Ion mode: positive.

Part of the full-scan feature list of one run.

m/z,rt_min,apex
324.979,1.07,2.0e1
177.956,1.07,1.6e1
133.058,1.07,1.1e1
315.928,1.08,1.3e1
129.019,1.08,1.1e1
334.969,1.10,2.5e1
158.971,1.10,1.1e1
116.071,1.10,9.9e0
322.973,1.11,5.1e1
321.965,1.11,4.8e1
382.076,1.11,4.7e1
189.039,1.11,1.9e1
159.945,1.11,1.9e1
289.956,1.11,1.1e1
205.954,1.12,3.0e1
231.972,1.12,2.7e1
130.970,1.12,1.3e1
319.970,1.12,1.2e1
203.967,1.12,1.0e1
325.040,1.15,3.2e1
152.058,1.15,1.0e1
147.077,1.17,2.4e1
347.015,1.17,1.0e1
141.961,1.18,2.9e1
130.966,1.18,2.2e1
113.965,1.19,3.0e1
514.122,1.20,1.7e1
114.972,1.20,1.5e1
349.958,1.20,1.0e1
128.952,1.21,3.0e1
148.059,1.21,2.9e1
382.085,1.23,1.9e1
130.967,1.25,2.2e1
152.057,1.26,3.8e1
158.963,1.26,2.9e1
157.015,1.28,1.7e1
460.205,1.28,1.5e1
143.958,1.29,1.3e1
129.023,1.29,1.5e1
356.155,1.30,2.5e1
